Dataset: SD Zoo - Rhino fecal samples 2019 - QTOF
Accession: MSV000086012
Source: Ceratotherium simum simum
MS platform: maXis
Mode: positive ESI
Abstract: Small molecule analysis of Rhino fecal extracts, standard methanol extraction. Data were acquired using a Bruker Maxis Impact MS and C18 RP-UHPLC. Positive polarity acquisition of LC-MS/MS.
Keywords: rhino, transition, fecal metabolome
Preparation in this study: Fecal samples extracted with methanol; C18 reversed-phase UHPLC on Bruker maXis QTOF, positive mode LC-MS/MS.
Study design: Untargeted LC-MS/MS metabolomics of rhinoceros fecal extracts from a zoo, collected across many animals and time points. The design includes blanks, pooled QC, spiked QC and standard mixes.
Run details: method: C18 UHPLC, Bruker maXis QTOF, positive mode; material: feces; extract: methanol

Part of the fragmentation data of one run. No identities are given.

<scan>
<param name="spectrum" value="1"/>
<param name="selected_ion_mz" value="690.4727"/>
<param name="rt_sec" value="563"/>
<m_z>123.0413 123.0817 153.0518 181.0843 197.0809 211.0910 223.0949 225.0735 237.1112 238.1177 253.1071 255.1225 267.1208 307.1536 311.1495 329.1516 351.1841 353.1932 356.0756 367.1746 375.2103 401.1871 669.4541 669.9484 687.4338 688.3942 688.4456 690.4726</m_z>
<int>0.01 0.01 0.01 0.01 0.01 0.01 0.01 0.01 0.01 0.01 0.01 0.01 0.01 0.01 0.01 0.01 0.01 0.01 0.01 0.01 0.01 0.01 0.01 0.01 0.01 0.01 0.01 1.00</int>
</scan>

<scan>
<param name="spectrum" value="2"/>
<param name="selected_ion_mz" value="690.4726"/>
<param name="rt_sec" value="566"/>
<m_z>123.0429 137.0565 157.1206 184.8902 195.1000 237.1107 253.1047 267.1241 295.1524 313.1644 325.1649 329.1584 351.1783 385.1866 669.4459 669.9542 690.4730</m_z>
<int>0.01 0.01 0.01 0.01 0.01 0.01 0.01 0.01 0.01 0.01 0.01 0.01 0.01 0.01 0.01 0.01 1.00</int>
</scan>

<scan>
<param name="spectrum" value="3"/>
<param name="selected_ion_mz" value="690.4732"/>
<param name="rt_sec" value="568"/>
<m_z>99.0787 123.0420 137.0567 157.1240 179.0658 181.0854 195.0973 197.0782 209.0794 237.1136 295.1568 313.1648 329.1519 341.1568 385.1884 669.4495 670.4553 687.5219 690.4728</m_z>
<int>0.01 0.01 0.01 0.01 0.01 0.01 0.01 0.01 0.01 0.01 0.01 0.01 0.01 0.01 0.01 0.01 0.01 0.01 1.00</int>
</scan>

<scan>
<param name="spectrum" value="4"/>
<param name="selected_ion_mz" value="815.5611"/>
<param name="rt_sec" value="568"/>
<m_z>123.0417 137.0614 179.0697 181.0831 193.0876 195.1001 197.0772 209.0716 211.0932 223.0931 227.0862 235.1300 237.1106 239.0872 267.1238 277.1411 291.1615 309.1725 311.1841 339.1429 381.1978 401.1726 439.2333 455.2282 467.2649 513.2711 813.4594 815.5628</m_z>
<int>0.05 0.02 0.02 0.02 0.02 0.02 0.04 0.02 0.02 0.02 0.02 0.02 0.04 0.02 0.02 0.02 0.02 0.02 0.02 0.02 0.02 0.02 0.03 0.02 0.02 0.02 0.02 1.00</int>
</scan>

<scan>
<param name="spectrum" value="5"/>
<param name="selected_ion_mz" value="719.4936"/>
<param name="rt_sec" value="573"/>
<m_z>123.0405 124.0884 137.0589 157.1235 163.0713 181.9534 184.8902 193.0892 195.1016 197.0735 209.0802 223.0965 237.1124 267.1227 271.1167 311.1416 319.1527 323.1457 327.1409 329.1557 369.1523 433.2857 467.1881 691.4826 698.4708 716.8144 717.5197 719.4937</m_z>
<int>0.03 0.01 0.01 0.01 0.02 0.01 0.01 0.01 0.01 0.02 0.01 0.02 0.02 0.01 0.02 0.02 0.01 0.01 0.01 0.02 0.02 0.01 0.01 0.02 0.02 0.02 0.02 1.00</int>
</scan>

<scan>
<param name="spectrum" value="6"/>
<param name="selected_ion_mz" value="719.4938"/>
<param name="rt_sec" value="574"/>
<m_z>123.0419 137.0579 179.0708 181.0863 184.8899 195.1006 196.1110 197.0789 205.0852 209.0800 211.0971 223.0939 237.1096 239.0930 251.1281 255.1220 295.1515 329.1537 341.1638 367.1743 369.1920 383.1747 409.2199 657.5208 698.4738 717.3792 717.5365 719.4955</m_z>
<int>0.02 0.01 0.01 0.02 0.01 0.01 0.01 0.03 0.01 0.01 0.02 0.01 0.03 0.01 0.01 0.01 0.01 0.01 0.01 0.01 0.01 0.01 0.01 0.01 0.01 0.01 0.01 1.00</int>
</scan>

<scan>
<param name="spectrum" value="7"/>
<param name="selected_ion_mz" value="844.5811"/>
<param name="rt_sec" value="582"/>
<m_z>123.0417 137.0577 179.1061 181.0828 195.0978 197.0778 211.0945 219.0290 233.0442 237.1091 251.1267 253.1049 284.8125 285.1313 293.1443 294.1373 295.1516 309.1694 311.1499 345.1553 369.1618 381.1827 397.2297 425.2160 481.2432 483.2558 499.2265 844.5823</m_z>
<int>0.03 0.03 0.03 0.05 0.07 0.09 0.03 0.03 0.04 0.08 0.07 0.03 0.03 0.05 0.03 0.03 0.04 0.04 0.07 0.06 0.03 0.03 0.03 0.04 0.03 0.03 0.03 1.00</int>
</scan>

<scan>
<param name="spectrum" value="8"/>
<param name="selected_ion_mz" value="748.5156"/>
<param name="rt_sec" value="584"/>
<m_z>123.0436 137.0562 179.0704 183.0645 195.1017 197.0798 209.0789 211.0974 237.1115 253.1066 255.1182 255.1466 261.1415 283.1158 293.1342 295.1611 309.1689 325.1593 329.1587 351.1742 365.1604 369.1842 385.1730 401.2150 415.2063 727.4974 745.4906 748.5137</m_z>
<int>0.02 0.03 0.02 0.02 0.02 0.04 0.02 0.01 0.05 0.02 0.02 0.01 0.01 0.01 0.02 0.02 0.01 0.01 0.02 0.01 0.01 0.03 0.01 0.02 0.01 0.02 0.01 1.00</int>
</scan>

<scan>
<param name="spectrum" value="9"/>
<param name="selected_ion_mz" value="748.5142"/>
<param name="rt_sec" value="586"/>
<m_z>123.0423 137.0581 138.0648 179.1056 181.0844 195.0987 197.0815 209.0815 211.0943 216.9241 223.0912 237.1085 253.1366 255.1209 267.1216 269.1339 291.1565 311.1436 329.1653 351.1714 403.2198 409.2198 411.2025 413.2195 447.2729 461.2602 483.2550 748.5159</m_z>
<int>0.04 0.01 0.01 0.01 0.02 0.02 0.02 0.03 0.01 0.01 0.01 0.02 0.01 0.01 0.01 0.01 0.01 0.01 0.01 0.01 0.01 0.01 0.01 0.01 0.01 0.01 0.01 1.00</int>
</scan>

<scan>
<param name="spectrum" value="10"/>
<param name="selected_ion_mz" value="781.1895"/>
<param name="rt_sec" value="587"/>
<m_z>123.0427 137.0576 167.0603 181.0861 193.0823 195.1008 209.0807 211.0939 223.0951 225.0580 235.1292 237.1082 265.1075 277.1393 295.1552 299.0657 311.1541 355.0715 356.0722 361.0267 372.1012 381.1895 425.2256 439.2000 749.0125 749.5085 777.5482 781.1877</m_z>
<int>0.06 0.04 0.02 0.02 0.02 0.04 0.03 0.03 0.02 0.02 0.03 0.02 0.02 0.02 0.03 0.04 0.03 0.05 0.03 0.02 0.03 0.03 0.03 0.02 0.06 0.03 0.02 1.00</int>
</scan>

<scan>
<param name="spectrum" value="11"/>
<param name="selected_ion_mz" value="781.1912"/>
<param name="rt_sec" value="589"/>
<m_z>123.0413 137.0592 181.0829 193.0829 195.0995 237.1086 251.1239 283.1157 295.1512 299.0612 300.0636 311.1467 351.1778 355.0701 356.0727 357.0763 359.0347 361.0289 381.1903 385.1841 409.2158 413.1804 748.5161 749.0251 777.5413 778.0344 778.5402 781.1890</m_z>
<int>0.06 0.03 0.04 0.04 0.05 0.03 0.03 0.02 0.03 0.04 0.04 0.03 0.03 0.03 0.03 0.05 0.03 0.02 0.03 0.03 0.03 0.02 0.03 0.03 0.03 0.10 0.05 1.00</int>
</scan>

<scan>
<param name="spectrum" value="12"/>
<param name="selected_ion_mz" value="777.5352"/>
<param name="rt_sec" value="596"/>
<m_z>123.0405 137.0562 163.0745 181.0843 197.0789 209.0790 237.1077 251.1262 255.1249 271.1164 280.1601 284.1595 295.1141 295.1516 299.0603 309.1303 311.1438 323.1495 325.1648 353.1579 355.0776 369.1875 385.1969 399.1984 401.1833 439.1991 775.3941 777.5363</m_z>
<int>0.04 0.03 0.02 0.04 0.03 0.01 0.02 0.02 0.02 0.01 0.02 0.01 0.02 0.02 0.02 0.01 0.04 0.02 0.01 0.02 0.02 0.01 0.02 0.03 0.02 0.01 0.01 1.00</int>
</scan>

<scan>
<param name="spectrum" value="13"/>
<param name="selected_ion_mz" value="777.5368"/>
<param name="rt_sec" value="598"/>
<m_z>99.0805 123.0428 137.0583 179.0694 183.0613 195.1009 197.0806 209.0780 216.9265 223.0972 237.1081 251.1259 261.1512 271.1179 281.1360 295.1538 327.1792 329.1578 341.1586 355.0726 367.1697 369.1966 399.1998 409.2281 431.1946 437.1766 775.5869 777.5357</m_z>
<int>0.02 0.03 0.02 0.05 0.02 0.01 0.04 0.02 0.02 0.02 0.03 0.02 0.01 0.01 0.02 0.03 0.01 0.02 0.03 0.03 0.02 0.01 0.03 0.02 0.02 0.02 0.02 1.00</int>
</scan>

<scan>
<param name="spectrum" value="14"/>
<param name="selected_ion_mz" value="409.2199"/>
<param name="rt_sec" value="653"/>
<m_z>123.0427 137.0576 163.0708 177.0866 179.0680 179.1029 181.0835 193.0847 195.0987 209.0790 221.1146 223.0957 235.0963 235.1279 237.1101 238.1161 251.1236 277.1410 291.1585 293.1398 295.1525 335.1885 349.1620 349.1984 351.1773 407.2023 407.2367 409.2164</m_z>
<int>0.43 0.16 0.13 0.17 0.69 0.27 0.32 0.18 0.23 0.25 0.20 0.49 0.14 0.25 1.00 0.13 0.14 0.20 0.28 0.13 0.23 0.14 0.35 0.26 0.51 0.31 0.19 0.78</int>
</scan>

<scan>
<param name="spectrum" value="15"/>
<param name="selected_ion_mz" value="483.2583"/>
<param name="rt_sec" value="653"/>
<m_z>123.0412 137.0589 163.0786 177.0874 179.0684 181.0841 193.0848 195.1012 205.0809 209.0777 223.0930 235.1303 237.1104 239.0927 251.1256 253.1049 253.1423 267.1218 277.1410 293.1378 295.1517 309.1309 309.1671 311.1502 335.1849 365.1893 481.2463 483.2588</m_z>
<int>0.61 0.16 0.13 0.16 0.33 0.30 0.13 0.40 0.12 0.32 0.24 0.20 1.00 0.13 0.19 0.13 0.16 0.13 0.18 0.15 0.46 0.15 0.13 0.14 0.12 0.11 0.33 0.29</int>
</scan>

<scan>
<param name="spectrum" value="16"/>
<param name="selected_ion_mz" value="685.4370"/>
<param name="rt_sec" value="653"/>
<m_z>123.0417 137.0563 179.1071 181.0850 195.0984 197.0763 205.0499 209.0786 223.0972 237.1105 251.1250 267.1213 281.1363 293.1359 295.1141 295.1562 309.1656 311.1479 323.1516 327.1299 329.1615 367.1744 369.1876 379.1725 381.1944 395.2084 683.4345 685.4360</m_z>
<int>0.04 0.03 0.01 0.02 0.02 0.04 0.01 0.03 0.01 0.02 0.01 0.01 0.01 0.02 0.01 0.02 0.01 0.02 0.02 0.01 0.02 0.01 0.01 0.01 0.02 0.01 0.02 1.00</int>
</scan>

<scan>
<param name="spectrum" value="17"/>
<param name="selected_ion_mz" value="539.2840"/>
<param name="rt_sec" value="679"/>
<m_z>121.0637 123.0418 137.0582 177.0869 179.0691 181.0844 193.0840 195.1004 197.0779 209.0787 211.0933 221.1157 223.0942 235.1278 237.1101 251.1258 277.1430 281.2969 282.2804 283.2838 293.1372 295.1555 299.3047 300.3086 311.1443 351.1828 537.2993 537.3392</m_z>
<int>0.04 0.11 0.03 0.04 0.06 0.10 0.05 0.08 0.06 0.05 0.04 0.05 0.04 0.04 0.15 0.05 0.05 0.17 1.00 0.27 0.05 0.07 0.19 0.04 0.04 0.04 0.06 0.04</int>
</scan>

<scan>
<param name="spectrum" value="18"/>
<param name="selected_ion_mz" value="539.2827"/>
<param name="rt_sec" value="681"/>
<m_z>121.0632 123.0410 177.0890 179.0684 181.0843 193.0849 195.0984 209.0796 211.0946 221.1157 235.0945 235.1304 237.1104 253.1044 253.1415 281.2960 282.2809 283.2836 293.1384 293.1691 295.1518 299.3081 300.3084 311.1492 351.1795 353.1586 537.2618 537.3333</m_z>
<int>0.05 0.22 0.06 0.06 0.10 0.06 0.06 0.07 0.04 0.05 0.04 0.08 0.23 0.04 0.05 0.10 1.00 0.20 0.06 0.05 0.10 0.13 0.06 0.06 0.11 0.05 0.10 0.05</int>
</scan>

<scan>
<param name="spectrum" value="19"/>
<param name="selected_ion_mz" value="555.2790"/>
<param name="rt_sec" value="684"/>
<m_z>123.0410 137.0565 179.1014 181.0840 193.0853 195.1003 197.0792 209.0781 223.0946 235.1279 237.1096 251.1250 253.1412 255.1233 267.1194 277.1411 283.1136 293.1399 293.1662 295.1533 307.1539 309.1684 311.1447 325.1585 367.1745 552.6379 553.3018 555.2855</m_z>
<int>0.95 0.37 0.23 0.76 0.48 0.52 0.41 0.57 0.23 0.28 1.00 0.62 0.23 0.37 0.26 0.32 0.34 0.23 0.24 0.62 0.22 0.34 0.25 0.29 0.31 0.26 0.47 0.34</int>
</scan>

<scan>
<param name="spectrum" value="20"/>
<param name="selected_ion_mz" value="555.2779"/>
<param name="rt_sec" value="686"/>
<m_z>121.0621 123.0427 137.0566 158.9658 177.0890 179.0689 179.1027 181.0845 193.0817 195.0999 197.0782 209.0789 211.0954 221.1174 226.9510 235.1297 237.1098 238.1120 251.1261 267.1201 277.1409 293.1354 295.1523 309.1317 309.1698 311.1486 552.6348 553.2972</m_z>
<int>0.24 0.94 0.25 0.27 0.32 0.40 0.28 0.76 0.57 0.79 0.65 0.35 0.29 0.25 0.47 0.37 1.00 0.28 0.53 0.25 0.24 0.28 0.60 0.25 0.28 0.25 0.55 0.45</int>
</scan>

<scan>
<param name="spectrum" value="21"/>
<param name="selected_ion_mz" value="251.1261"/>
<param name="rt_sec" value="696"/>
<m_z>191.0659 193.0839 194.0878 195.0963 249.2408 251.1237</m_z>
<int>0.05 1.00 0.07 0.10 0.04 0.14</int>
</scan>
